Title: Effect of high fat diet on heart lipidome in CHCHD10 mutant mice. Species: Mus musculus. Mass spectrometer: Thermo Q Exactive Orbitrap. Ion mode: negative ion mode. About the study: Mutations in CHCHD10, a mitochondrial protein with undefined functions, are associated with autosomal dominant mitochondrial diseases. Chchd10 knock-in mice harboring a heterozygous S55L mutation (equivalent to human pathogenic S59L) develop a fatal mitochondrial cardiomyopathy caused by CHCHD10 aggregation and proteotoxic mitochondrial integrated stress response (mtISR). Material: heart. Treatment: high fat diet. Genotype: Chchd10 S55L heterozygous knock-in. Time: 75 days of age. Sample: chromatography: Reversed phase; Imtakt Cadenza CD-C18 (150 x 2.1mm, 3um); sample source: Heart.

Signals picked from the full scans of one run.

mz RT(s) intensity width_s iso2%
231.9321 9 4.4e5 5 -
225.8978 9 2.1e5 5 -
239.9499 9 1.5e5 5 -
252.9168 9 1.3e5 5 -
465.7876 9 1.3e5 5 -
348.8600 9 1.2e5 5 -
266.9689 9 1.2e5 5 -
494.7908 9 1.1e5 4 -
496.7911 9 9.8e4 5 -
207.9316 9 8.9e4 5 -
834.5312 9 7.3e4 5 -
239.9037 9 5.7e4 8 -
215.8689 9 4.4e4 6 -
836.5454 9 4.4e4 5 -
247.9833 9 4.3e4 5 -
209.9272 9 4.3e4 5 -
498.7854 9 4.2e4 5 -
233.9311 9 4.1e4 5 -
232.9316 9 4.1e4 5 -
484.7906 10 1.2e5 8 -
556.7207 10 7.3e4 9 72
482.7915 10 7.3e4 8 -
554.7207 10 5.0e4 6 -
453.7871 10 4.3e4 13 94
308.8650 10 4.1e4 10 -
336.8594 11 3.1e5 10 -
232.7643 11 1.7e5 8 -
307.8566 11 1.5e5 11 -
234.7619 11 1.3e5 8 -
230.7667 11 1.0e5 8 -
466.8175 11 8.3e4 18 -
353.8493 11 8.2e4 8 -
207.9189 11 7.3e4 16 -
468.8180 11 6.7e4 20 -
324.8468 11 5.0e4 14 -
236.7595 11 5.0e4 8 -
326.8306 11 4.9e4 13 -
340.8553 11 4.7e4 11 -
320.8868 12 1.1e5 42 -
214.8804 19 7.7e4 33 -
304.9147 93 8.7e4 91 -
242.9439 98 4.1e4 79 -
687.0519 107 3.5e5 7 8
703.0179 107 1.5e5 6 -
709.0341 107 1.2e5 7 -
696.0455 107 6.4e4 6 -
712.0115 107 5.7e4 8 -
717.9851 107 4.6e4 5 -
771.0046 107 4.0e4 5 -
706.0009 107 3.9e4 5 -
628.0573 108 3.6e5 7 7
339.2004 108 9.1e4 47 -
690.0281 108 8.9e4 6 -
580.0476 108 8.8e4 6 -
718.9894 108 8.7e4 6 98
806.1336 108 8.0e4 6 -
658.9875 108 5.6e4 6 -
670.0485 108 4.1e4 5 -
613.1407 109 3.8e5 6 -
686.1437 109 2.3e5 6 -
311.1693 109 1.9e5 104 6
574.0604 109 1.8e5 7 -
629.1360 109 1.0e5 5 -
556.0491 109 9.4e4 6 -
730.0906 109 7.7e4 8 -
827.2689 109 7.2e4 6 -
555.0872 109 5.7e4 8 -
390.8712 109 5.5e4 5 -
354.0618 109 4.4e4 5 -
533.1062 111 4.6e5 7 -
303.0329 111 4.4e5 5 -
314.0191 111 4.2e5 5 -
542.0712 111 2.4e5 6 -
560.0824 111 2.3e5 7 -
239.0345 111 2.1e5 6 -
611.1457 111 1.9e5 7 -
336.0166 111 1.7e5 6 -
445.0537 111 1.6e5 6 -
332.0312 111 1.5e5 7 -
553.1286 111 1.5e5 5 -
728.1535 111 1.4e5 6 -
536.1153 111 1.3e5 4 -
325.0150 111 1.2e5 5 -
618.0866 111 1.1e5 7 -
270.0292 111 1.1e5 6 -
297.1534 111 1.0e5 19 -
711.2215 111 1.0e5 6 -
431.0341 111 8.5e4 4 -
293.1765 111 7.8e4 109 -
588.0758 111 6.8e4 7 -
422.0881 111 6.6e4 6 -
683.0803 111 6.5e4 7 -
536.0694 111 5.0e4 5 -
233.1551 111 4.5e4 108 -
468.0336 111 4.1e4 5 -
571.1312 111 4.1e4 5 -
659.1136 111 4.0e4 7 -
715.1019 112 4.0e5 4 -
330.0470 112 3.7e5 7 -
300.0398 112 2.9e5 6 -
323.0289 112 2.9e5 6 -
653.1408 112 2.9e5 5 -
324.0942 112 2.8e5 5 -
298.0240 112 2.5e5 4 -
254.0344 112 2.3e5 7 -
236.0237 112 2.0e5 7 -
302.0555 112 1.8e5 5 -
308.0991 112 1.7e5 6 -
298.0701 112 1.3e5 19 -
290.1725 112 1.2e5 6 -
230.1512 112 1.2e5 7 -
259.0226 112 1.1e5 16 -
322.0450 112 9.8e4 7 -
220.0287 112 9.2e4 6 -
289.0333 112 8.6e4 5 -
1466.9754 112 8.1e4 109 -
428.0272 112 7.8e4 7 -
274.1777 112 7.6e4 8 -
300.0494 112 7.4e4 6 -
272.0544 112 6.0e4 6 -
360.0715 112 6.0e4 5 -
662.1586 112 4.2e4 6 -
549.1681 113 3.0e5 7 -
229.0120 113 2.7e5 19 -
225.0995 113 2.0e5 8 -
519.9873 113 1.9e5 5 -
436.0257 113 9.8e4 5 -
1165.9909 113 8.0e4 109 -
437.0100 113 7.5e4 6 -
1566.9687 113 5.0e4 108 -
369.0220 114 3.5e5 11 -
498.0057 114 3.4e5 6 -
482.0312 114 2.3e5 6 -
248.9608 114 1.9e5 7 -
513.9793 114 1.7e5 6 -
452.9841 114 1.5e5 6 -
452.0001 114 1.2e5 6 -
238.9942 114 1.1e5 6 -
368.0382 114 1.0e5 6 -
644.0321 114 8.9e4 9 -
633.1289 114 7.0e4 6 -
1266.9872 114 6.0e4 109 -
384.0327 114 5.2e4 6 -
622.0940 114 4.4e4 8 -
328.0589 115 5.2e5 9 -
384.9963 115 4.4e5 9 -
264.9348 115 3.1e5 6 -
258.0622 115 3.1e5 7 -
280.9087 115 2.7e5 6 -
214.0488 115 2.5e5 10 -
421.9859 115 2.1e5 9 -
348.8962 115 1.8e5 6 -
387.1149 115 1.6e5 10 -
254.9060 115 1.6e5 5 -
406.0117 115 1.6e5 7 -
364.8700 115 1.5e5 5 -
322.8934 115 1.4e5 5 -
383.1150 115 1.3e5 9 -
206.1035 115 1.3e5 10 -
296.8828 115 1.1e5 8 -
401.9917 115 1.0e5 7 -
292.0723 115 1.0e5 6 -
442.9551 115 8.7e4 7 -
539.1393 115 7.6e4 5 -
229.0233 116 3.2e5 9 -
251.0321 116 3.0e5 5 -
313.1135 116 2.3e5 5 -
433.8504 116 2.1e5 6 -
241.9608 116 2.1e5 7 -
427.9053 116 2.0e5 6 -
218.9946 116 1.9e5 7 -
417.8769 116 1.9e5 7 -
272.0891 116 1.8e5 19 -
333.9153 116 1.8e5 5 -
203.0207 116 1.7e5 5 -
566.9859 116 1.6e5 7 -
282.0113 116 1.5e5 8 -
379.0831 116 1.5e5 6 -
443.8794 116 1.5e5 7 -
266.0375 116 1.4e5 6 -
257.9349 116 1.4e5 6 -
355.9441 116 1.3e5 6 -
399.0999 116 1.2e5 9 -
382.1010 116 1.2e5 14 -
351.8862 116 1.0e5 6 -
341.1094 116 1.0e5 12 -
339.9693 116 1.0e5 7 -
236.0155 116 1.0e5 10 -
433.9605 116 9.7e4 7 -
381.9467 116 8.6e4 8 -
449.9342 116 7.4e4 8 -
391.9829 116 6.6e4 8 -
217.0356 116 6.3e4 5 -
377.0861 118 4.5e5 7 -
283.1139 118 4.3e5 8 -
325.1256 118 4.0e5 6 -
265.0479 118 3.7e5 5 -
222.0985 118 3.2e5 7 -
359.9181 118 3.1e5 7 -
444.9820 118 3.0e5 7 -
